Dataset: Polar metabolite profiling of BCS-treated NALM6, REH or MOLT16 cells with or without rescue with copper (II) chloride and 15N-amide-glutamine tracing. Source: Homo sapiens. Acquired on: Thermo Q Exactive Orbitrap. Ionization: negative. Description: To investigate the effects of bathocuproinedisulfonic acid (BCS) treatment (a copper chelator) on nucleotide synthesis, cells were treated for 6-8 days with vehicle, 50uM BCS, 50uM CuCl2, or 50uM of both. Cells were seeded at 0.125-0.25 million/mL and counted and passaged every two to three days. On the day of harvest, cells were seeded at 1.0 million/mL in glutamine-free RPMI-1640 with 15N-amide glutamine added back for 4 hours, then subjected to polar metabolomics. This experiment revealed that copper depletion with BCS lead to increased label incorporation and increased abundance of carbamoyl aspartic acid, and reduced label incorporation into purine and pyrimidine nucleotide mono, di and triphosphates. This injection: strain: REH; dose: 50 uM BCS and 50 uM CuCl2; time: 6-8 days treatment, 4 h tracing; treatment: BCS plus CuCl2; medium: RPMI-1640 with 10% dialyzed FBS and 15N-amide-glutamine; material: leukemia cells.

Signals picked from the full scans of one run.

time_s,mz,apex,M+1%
658,388.022,2.0e5,-
658,537.056,1.6e5,-
660,361.042,1.7e5,-
660,219.176,2.5e5,-
660,237.026,1.9e5,-
661,135.072,8.3e5,-
661,573.107,3.1e5,-
661,149.011,2.0e5,-
661,171.141,1.9e5,-
661,233.012,1.8e5,-
661,603.992,1.5e5,-
663,135.024,4.5e5,-
663,198.005,1.7e5,-
663,280.056,1.5e5,-
664,135.026,1.6e6,-
664,423.053,1.1e6,-
664,72.993,9.9e5,-
664,306.052,3.7e5,-
664,426.032,3.7e5,-
664,582.077,2.1e5,-
664,244.962,1.7e5,-
664,338.966,1.5e5,-
665,535.973,1.5e5,-
666,257.982,1.9e6,15
666,528.960,1.2e6,-
666,134.989,1.1e6,-
666,279.053,1.1e6,-
666,99.009,9.6e5,-
666,115.005,8.8e5,-
666,392.904,7.2e5,-
666,134.049,5.8e5,-
666,208.047,5.0e5,-
666,105.759,3.6e5,-
666,289.116,3.6e5,-
666,135.018,3.3e5,-
666,116.037,2.5e5,-
666,281.052,2.0e5,-
666,226.019,1.9e5,-
666,247.047,1.7e5,-
666,440.999,1.7e5,-
667,332.063,7.0e5,-
667,457.997,5.4e5,-
667,117.021,2.0e6,-
667,565.049,1.9e6,-
667,89.025,1.5e6,-
667,307.048,1.3e6,-
667,534.971,7.2e5,-
667,282.519,6.6e5,19
667,647.006,4.7e5,31
667,368.484,4.4e5,23
667,350.042,4.2e5,-
667,278.057,3.3e5,-
667,452.994,2.7e5,-
667,228.985,2.6e5,-
667,199.992,2.5e5,-
667,158.926,2.4e5,-
667,74.001,2.1e5,-
667,81.046,2.0e5,-
667,262.527,1.9e5,-
667,101.004,1.5e5,-
667,429.020,1.5e5,-
668,426.022,9.8e5,19
668,438.983,5.5e5,17
668,273.026,2.7e5,-
669,735.981,1.8e6,36
669,157.013,8.0e5,-
669,367.487,4.2e5,33
669,422.794,3.4e5,-
669,571.092,2.9e5,-
669,311.063,1.9e5,-
669,307.068,1.9e5,-
669,439.023,1.8e5,-
669,320.080,1.8e5,-
669,713.503,1.5e5,-
670,351.038,1.6e6,-
670,228.997,1.1e6,9
670,428.017,1.0e6,-
670,78.959,5.1e5,-
670,207.005,4.6e5,-
670,423.257,3.7e5,-
670,265.472,3.6e5,-
670,207.095,2.3e5,-
670,282.021,2.2e5,-
670,290.008,1.9e5,-
670,458.041,1.7e5,-
672,135.041,4.2e5,-
672,378.037,3.9e5,-
672,89.006,2.8e5,-
672,176.021,2.5e5,-
672,424.056,2.5e5,-
672,403.992,2.2e5,-
672,547.964,1.7e5,-
672,153.032,1.7e5,-
672,266.052,1.6e5,-
673,423.000,5.8e5,-
673,545.970,1.9e5,-
673,379.033,1.4e6,17
673,87.009,1.2e6,-
673,127.005,1.1e6,-
673,303.036,3.1e5,-
673,104.036,2.3e5,-
673,156.014,2.0e5,-
673,233.156,1.8e5,-
673,744.086,1.6e5,-
674,423.246,1.9e5,-
675,99.009,7.6e5,-
675,207.027,3.7e5,-
675,146.047,2.7e5,-
675,424.056,2.3e5,-
676,309.047,2.5e5,-
676,257.982,2.2e6,-
676,291.084,7.2e5,13
676,602.988,6.6e5,-
676,396.971,4.0e5,-
676,229.987,2.9e5,-
676,261.073,1.9e5,-
676,333.058,1.8e5,-
676,423.070,1.8e5,-
677,310.989,3.4e5,-
677,319.044,2.7e5,-
677,170.011,2.2e5,-
677,185.113,1.9e5,-
679,368.009,4.0e5,-
679,380.065,3.0e5,-
679,197.978,1.9e5,-
679,166.056,1.8e5,-
679,362.042,1.7e5,-
680,335.074,1.1e6,15
680,241.013,1.0e6,7
680,363.038,5.9e5,-
680,259.023,3.2e5,-
680,352.042,2.3e5,-
680,350.976,1.8e5,-
680,114.021,1.7e5,-
680,543.097,1.5e5,-
682,87.009,1.1e6,-
682,317.016,3.2e5,-
682,390.037,2.7e5,-
682,258.985,2.0e5,-
682,132.032,2.0e5,-
682,392.037,1.8e5,-
683,372.004,3.4e5,-
683,201.053,1.4e6,9
683,357.971,7.8e5,-
683,459.002,4.3e5,19
683,417.061,2.3e5,11
683,135.058,1.7e5,-
685,128.001,2.1e6,-
685,373.101,2.4e5,-
685,245.042,2.2e5,-
686,341.073,6.3e5,18
686,109.042,2.3e5,-
686,197.998,2.0e5,-
686,135.043,1.5e5,-
688,119.000,2.3e6,-
688,261.949,8.7e5,13
688,580.026,1.9e5,-
689,303.084,7.0e5,-
689,239.004,3.2e5,-
689,154.977,2.8e5,-
689,667.025,2.7e5,-
689,232.028,2.6e5,-
689,172.959,1.9e5,-
689,197.978,1.9e5,-
690,285.073,2.9e5,22
691,206.032,1.1e6,-
691,99.009,6.1e5,-
691,134.047,5.5e5,-
691,237.026,5.2e5,-
691,184.987,3.5e5,-
691,158.011,2.0e5,-
691,362.998,2.0e5,-
691,438.995,1.8e5,-
692,245.031,1.6e5,-
692,229.987,1.6e5,-
692,603.991,1.6e5,-
694,334.011,1.9e6,-
694,421.043,1.2e6,-
694,235.047,4.0e5,-
694,451.074,2.0e5,14
694,368.977,1.9e5,-
695,188.021,1.0e6,-
695,359.074,6.2e5,-
695,365.018,2.8e5,25
695,643.118,2.3e5,-
696,246.991,2.7e5,-
697,117.021,8.1e5,-
697,149.011,7.8e5,-
697,334.023,4.8e5,13
697,263.022,4.4e5,-
697,146.019,2.8e5,-
697,337.012,2.0e5,-
697,403.045,2.0e5,-
697,197.995,1.6e5,-
697,350.054,1.6e5,-
697,295.031,1.5e5,-
698,316.012,2.2e5,-
698,403.032,7.7e5,-
698,214.018,5.0e5,-
698,360.058,2.1e5,-
